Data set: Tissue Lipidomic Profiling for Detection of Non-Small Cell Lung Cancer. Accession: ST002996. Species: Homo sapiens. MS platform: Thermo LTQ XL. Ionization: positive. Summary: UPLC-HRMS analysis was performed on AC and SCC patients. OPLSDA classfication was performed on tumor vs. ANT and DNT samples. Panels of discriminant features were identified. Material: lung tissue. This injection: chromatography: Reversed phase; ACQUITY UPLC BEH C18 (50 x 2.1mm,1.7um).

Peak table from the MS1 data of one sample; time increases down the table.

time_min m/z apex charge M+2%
0.77 112.087 8.4e6 - -
0.77 620.436 3.5e6 1 -
0.77 277.216 3.3e6 - -
0.77 156.077 3.0e6 - -
0.77 366.300 2.4e6 - -
0.77 188.176 2.3e6 - -
0.77 328.357 2.1e6 - -
0.77 270.243 2.1e6 - -
0.77 401.245 2.1e6 - -
0.77 473.265 2.1e6 - -
0.77 603.292 1.8e6 - -
0.77 286.274 1.6e6 - -
0.77 175.148 1.6e6 - -
0.77 464.336 1.4e6 - -
0.77 176.122 1.3e6 - -
0.77 135.117 1.3e6 - -
0.77 327.268 1.3e6 - -
0.77 189.135 1.3e6 - -
0.77 394.306 1.3e6 - -
0.77 538.346 1.0e6 - -
0.77 390.297 1.0e6 - -
0.77 319.284 9.7e5 - -
0.77 259.206 9.6e5 - -
0.77 475.356 8.6e5 - -
0.77 656.494 7.4e5 - -
0.79 258.279 8.4e6 1 -
0.79 493.313 6.2e6 - -
0.79 422.326 5.7e6 1 -
0.79 149.023 5.4e6 - -
0.79 279.159 4.0e6 - -
0.79 316.321 3.6e6 - -
0.79 314.341 3.5e6 - -
0.79 568.340 3.1e6 1 -
0.79 392.315 2.8e6 - -
0.79 268.263 2.3e6 - -
0.79 396.332 2.2e6 - -
0.79 341.316 2.2e6 - -
0.79 209.081 1.6e6 - -
0.79 313.212 1.6e6 - -
0.79 205.086 1.5e6 - -
0.79 191.070 1.4e6 - -
0.79 401.374 1.4e6 - -
0.79 549.339 1.1e6 - -
0.79 469.329 1.1e6 - -
0.79 185.077 1.0e6 - -
0.79 369.347 1.0e6 - -
0.79 638.365 8.9e5 - -
0.81 405.261 8.9e6 1 -
0.81 576.410 7.6e6 1 -
0.81 377.208 4.4e6 - -
0.81 468.308 3.6e6 - -
0.81 345.278 3.4e6 1 -
0.81 295.227 2.4e6 - -
0.81 427.305 2.1e6 - -
0.81 440.358 2.0e6 - -
0.81 332.331 1.9e6 - -
0.81 484.384 1.8e6 - -
0.81 489.227 1.8e6 - -
0.81 343.331 1.7e6 - -
0.81 417.240 1.2e6 - -
0.81 390.336 1.2e6 - -
0.81 195.138 8.9e5 - -
0.81 548.276 8.8e5 - -
0.83 383.279 6.6e6 1 -
0.83 279.232 6.6e6 1 -
0.83 337.273 5.4e6 1 -
0.83 263.237 3.6e6 - -
0.83 566.322 3.5e6 - -
0.83 361.235 3.0e6 - -
0.83 537.340 2.9e6 - -
0.83 350.316 2.5e6 - -
0.83 364.261 2.4e6 - -
0.83 509.335 1.9e6 - -
0.83 370.332 1.6e6 - -
0.83 271.154 1.6e6 - -
0.83 358.331 1.5e6 - -
0.83 678.478 1.4e6 - -
0.83 303.232 1.4e6 - -
0.83 335.279 1.3e6 - -
0.83 408.287 1.3e6 - -
0.83 376.332 1.2e6 - -
0.83 371.326 1.2e6 - -
0.83 128.071 1.1e6 - -
0.85 368.425 8.4e6 1 -
0.85 494.324 7.6e6 1 -
0.85 281.267 6.2e6 - -
0.85 261.221 4.2e6 1 -
0.85 354.336 4.1e6 - -
0.85 540.249 3.9e6 - -
0.85 348.287 3.4e6 1 -
0.85 542.322 3.2e6 - -
0.85 582.295 3.1e6 - -
0.85 308.295 2.7e6 - -
0.85 386.326 2.6e6 1 -
0.85 366.336 2.6e6 - -
0.85 227.128 2.0e6 - -
0.85 243.211 2.0e6 - -
0.85 346.272 2.0e6 - -
0.85 466.352 2.0e6 - -
0.85 326.378 2.0e6 - -
0.85 558.295 1.9e6 - -
0.85 362.245 1.4e6 - -
0.85 722.505 1.3e6 - -
0.85 387.289 1.3e6 - -
0.85 492.368 1.3e6 - -
0.85 266.284 1.2e6 - -
0.85 339.253 1.1e6 - -
0.85 554.288 1.1e6 - -
0.85 341.305 9.0e5 - -
0.87 572.334 5.3e6 1 -
0.87 595.540 4.1e6 - -
0.87 410.374 3.7e6 1 -
0.87 291.253 3.3e6 - -
0.87 590.426 2.6e6 - -
0.87 440.371 2.4e6 - -
0.87 1003.578 2.1e6 1 -
0.87 363.289 2.1e6 - -
0.87 281.295 2.0e6 - -
0.87 297.242 1.8e6 - -
0.87 372.347 1.7e6 - -
0.87 634.452 1.7e6 - -
0.87 462.415 1.5e6 - -
0.87 686.463 1.5e6 - -
0.87 308.280 1.4e6 - -
0.87 452.277 1.2e6 - -
0.87 454.363 9.0e5 - -
0.90 324.289 8.6e6 1 -
0.90 597.556 5.1e6 1 -
0.90 714.493 3.0e6 1 -
0.90 570.355 2.8e6 - -
0.90 339.300 2.5e6 - -
0.90 258.243 2.4e6 - -
0.90 794.443 2.2e6 - -
0.90 555.292 2.0e6 - -
0.90 567.327 1.9e6 - -
0.90 396.345 1.7e6 - -
0.90 548.334 1.7e6 - -
0.90 546.399 1.6e6 - -
0.90 573.303 1.6e6 - -
0.90 436.390 1.5e6 - -
0.90 506.421 1.3e6 - -
0.90 343.263 9.4e5 - -
0.90 144.982 8.9e5 - -
0.93 342.373 6.1e6 1 -
0.93 524.298 5.7e6 1 -
0.93 468.368 3.4e6 - -
0.93 778.448 3.0e6 1 -
0.93 252.268 2.9e6 - -
0.93 375.275 2.7e6 - -
0.93 350.305 2.7e6 - -
0.93 760.438 2.7e6 - -
0.93 738.417 2.4e6 1 -
0.93 776.433 1.6e6 - -
0.93 506.287 1.5e6 - -
0.93 264.268 1.4e6 - -
0.93 916.518 1.4e6 - -
0.93 482.324 1.3e6 - -
0.93 623.572 1.1e6 - -
0.93 828.500 9.1e5 - -
0.95 444.404 5.5e6 1 -
0.95 864.558 2.9e6 1 -
0.95 764.433 2.2e6 - -
0.95 599.319 2.0e6 - -
0.95 581.308 1.9e6 - -
0.95 710.422 1.7e6 - -
0.95 474.358 1.0e6 - -
0.97 704.412 6.7e6 - -
0.97 546.356 6.1e6 1 -
0.97 450.357 5.4e6 1 -
0.97 566.441 3.1e6 1 -
0.97 313.273 2.8e6 - -
0.97 401.292 2.5e6 - -
0.97 736.438 2.3e6 - -
0.97 684.408 2.2e6 - -
0.97 934.528 2.1e6 1 -
0.97 750.418 2.0e6 - -
0.97 724.402 1.9e6 - -
0.97 900.523 1.7e6 - -
0.97 498.282 1.6e6 - -
0.97 688.521 1.5e6 - -
0.97 252.232 1.3e6 - -
0.97 556.302 1.3e6 - -
0.97 619.380 1.2e6 - -
0.97 786.452 1.1e6 - -
0.97 790.448 1.1e6 - -
0.97 966.517 1.0e6 - -
0.99 722.423 8.3e6 1 -
0.99 706.428 7.4e6 1 -
0.99 784.572 5.6e6 1 -
0.99 523.245 5.4e6 1 -
0.99 762.454 5.2e6 - -
0.99 511.303 5.1e6 1 -
0.99 668.413 4.1e6 1 -
0.99 548.300 3.6e6 1 -
0.99 600.468 3.0e6 1 -
0.99 530.347 2.3e6 - -
0.99 507.271 2.0e6 - -
0.99 644.495 2.0e6 - -
0.99 682.392 1.8e6 - -
0.99 804.464 1.4e6 - -
0.99 744.407 1.3e6 - -
0.99 752.433 1.3e6 - -
0.99 427.319 1.2e6 - -
0.99 151.035 1.2e6 - -
0.99 718.392 9.6e5 - -
1.01 572.371 6.4e6 1 -
1.01 531.274 6.1e6 1 22
1.01 748.438 4.1e6 1 -
1.01 556.441 3.7e6 1 -
1.01 730.427 2.7e6 - -
1.01 476.373 2.6e6 - -
1.01 720.407 2.5e6 - -
1.01 493.292 2.4e6 - -
1.01 467.277 1.7e6 - -
1.01 564.425 1.4e6 - -
1.01 337.329 1.3e6 - -
1.01 378.347 1.3e6 - -
1.01 696.407 1.2e6 - -
1.01 950.522 1.2e6 - -
1.01 738.453 1.1e6 - -
1.01 742.427 1.1e6 - -
1.01 856.568 9.5e5 - -
1.03 732.443 7.1e6 1 -
1.03 692.412 6.5e6 1 -
1.03 744.443 5.3e6 1 -
1.03 624.387 5.2e6 1 -
1.03 524.334 4.2e6 1 -
1.03 708.407 3.2e6 1 -
1.03 596.355 3.2e6 1 -
1.03 705.416 2.8e6 - -
1.03 746.422 2.1e6 1 -
1.03 716.412 1.7e6 - -
1.03 346.980 1.6e6 - -
1.03 606.340 1.3e6 - -
1.03 726.432 1.2e6 - -
1.03 736.402 1.2e6 - -
1.03 543.343 1.2e6 - -
1.03 780.463 1.1e6 - -
1.03 577.371 1.0e6 - -
1.03 774.453 9.3e5 - -
1.05 518.321 7.2e6 1 -
1.05 648.386 6.0e6 1 -
1.05 368.352 5.5e6 1 -
1.05 435.333 4.5e6 1 -
1.05 512.415 4.2e6 - -
1.05 468.389 4.1e6 1 -
1.05 534.296 4.1e6 - -
1.05 734.423 3.2e6 1 -
1.05 678.397 2.7e6 1 -
1.05 652.381 2.7e6 1 -
1.05 598.371 2.6e6 - -
1.05 763.457 2.4e6 1 -
1.05 702.397 2.4e6 1 -
1.05 640.382 2.3e6 - -
1.05 654.398 2.3e6 - -
1.05 788.469 1.9e6 - -
1.05 389.305 1.9e6 - -
1.05 228.232 1.8e6 - -
1.05 724.437 1.7e6 - -
1.05 762.417 1.5e6 - -
1.05 568.324 1.4e6 - -
1.05 399.357 1.2e6 - -
1.05 761.442 1.1e6 - -
1.05 337.201 1.1e6 - -
1.05 681.415 1.0e6 - -
1.05 908.513 9.7e5 - -
1.05 653.618 9.4e5 - -
1.07 286.310 7.1e6 1 -
1.07 688.417 5.9e6 1 -
1.07 336.326 5.1e6 - -
1.07 326.305 4.9e6 1 -
1.07 702.433 4.4e6 1 -
1.07 708.442 3.7e6 1 -
1.07 720.442 3.5e6 1 -
1.07 722.458 3.1e6 1 -
1.07 526.410 2.8e6 - -
1.07 424.363 2.8e6 - -
1.07 664.382 2.5e6 - -
1.07 714.433 2.3e6 1 -
1.07 626.366 2.1e6 - -
1.07 550.314 2.1e6 - -
1.07 576.330 2.0e6 1 -
1.07 296.294 1.9e6 - -
1.07 688.381 1.9e6 - -
1.07 758.459 1.9e6 1 -
1.07 700.418 1.7e6 - -
1.07 694.392 1.7e6 - -
1.07 592.325 1.7e6 - -
1.07 632.355 1.7e6 - -
1.07 682.428 1.6e6 - -
1.07 651.603 1.5e6 - -
1.07 390.277 1.3e6 - -
1.07 124.083 9.5e5 - -
1.09 690.433 8.2e6 1 -
1.09 638.402 8.0e6 1 -
1.09 502.373 4.9e6 1 -
1.09 634.371 4.6e6 1 -
1.09 632.392 3.6e6 1 -
1.09 690.397 3.5e6 1 -
1.09 616.360 2.8e6 1 -
1.09 614.483 2.6e6 1 -
1.09 558.319 2.6e6 - -
1.09 312.326 2.5e6 - -
1.09 314.305 2.5e6 - -
1.09 676.382 2.0e6 - -
1.09 607.380 1.9e6 - -
1.09 658.370 1.7e6 - -
1.09 658.509 1.7e6 - -
1.09 662.366 1.5e6 - -
1.09 706.392 1.4e6 - -
1.09 654.332 1.3e6 - -
1.09 335.294 1.3e6 - -
1.09 242.284 1.2e6 - -
1.09 477.357 1.2e6 - -
1.12 652.417 6.6e6 1 -
1.12 470.384 6.0e6 1 -
1.12 634.407 5.5e6 1 -
1.12 674.402 4.0e6 1 -
1.12 608.356 3.9e6 1 -
1.12 344.316 3.7e6 - -
1.12 461.348 3.7e6 - -
1.12 574.350 3.5e6 - -
1.12 748.473 3.4e6 1 -
1.12 660.387 3.4e6 1 -
1.12 680.412 2.3e6 - -
1.12 646.371 1.9e6 - -
1.12 672.386 1.8e6 - -
1.12 380.337 1.7e6 - -
1.12 680.376 1.6e6 - -
1.12 936.543 1.4e6 - -
1.12 728.411 1.4e6 - -
1.12 618.483 1.4e6 - -
1.12 876.484 1.3e6 - -
1.12 363.310 1.1e6 - -
1.12 580.324 1.1e6 - -
1.12 640.417 1.0e6 - -
1.16 622.371 8.8e6 1 -
1.16 552.329 8.2e6 1 -
1.16 666.433 7.4e6 1 -
1.16 592.360 6.7e6 1 -
1.16 704.448 6.7e6 1 -
1.16 254.248 6.3e6 1 -
1.16 716.448 5.2e6 1 -
1.16 692.448 5.1e6 - -
1.16 570.457 3.5e6 - -
1.16 374.303 3.3e6 - -
1.16 706.463 3.3e6 1 -
1.16 468.325 2.9e6 - -
1.16 680.447 2.8e6 1 -
1.16 654.434 2.7e6 1 -
1.16 686.402 2.3e6 - -
1.16 538.314 2.3e6 - -
1.16 600.367 2.1e6 - -
1.16 728.448 2.0e6 - -
1.16 590.345 1.9e6 - -
1.16 560.334 1.8e6 - -
1.16 912.542 1.7e6 - -
1.16 818.516 1.3e6 - -
1.16 618.340 1.3e6 - -
1.16 496.399 1.1e6 - -
1.17 526.431 4.5e6 - -
1.17 730.464 4.3e6 1 -
1.17 892.517 3.4e6 1 -
1.17 548.370 2.5e6 - -
1.17 918.533 1.8e6 1 -
1.17 438.404 1.7e6 - -
1.17 429.337 1.2e6 - -
1.17 319.284 1.2e6 - -
1.17 242.247 1.1e6 - -
1.19 482.406 4.0e6 1 -
1.19 506.324 2.2e6 - -
1.19 431.352 1.8e6 - -
1.19 896.547 1.8e6 1 -
1.19 309.326 1.6e6 - -
1.19 640.343 8.9e5 - -
1.21 672.422 5.3e6 1 -
1.21 446.420 4.6e6 1 -
1.21 438.379 3.8e6 1 -
1.21 413.341 2.6e6 - -
1.21 478.389 2.5e6 1 -
1.21 270.242 1.3e6 - -
1.21 303.231 1.3e6 - -
1.21 597.395 1.1e6 - -
1.23 328.321 5.5e6 1 -
1.23 618.376 4.8e6 1 -
1.23 522.320 4.2e6 1 -
1.23 604.397 3.8e6 1 -
1.23 508.303 3.7e6 - -
1.23 910.528 3.5e6 1 -
1.23 448.378 1.9e6 - -
1.23 735.462 1.8e6 - -
1.23 806.481 1.6e6 1 -
1.23 487.360 1.5e6 - -
1.23 395.330 1.2e6 - -
1.23 921.552 1.1e6 - -
1.23 198.185 1.0e6 - -
1.25 341.305 8.0e6 1 -
1.25 876.522 6.6e6 - -
1.25 510.355 6.3e6 1 -
1.25 606.376 5.7e6 - -
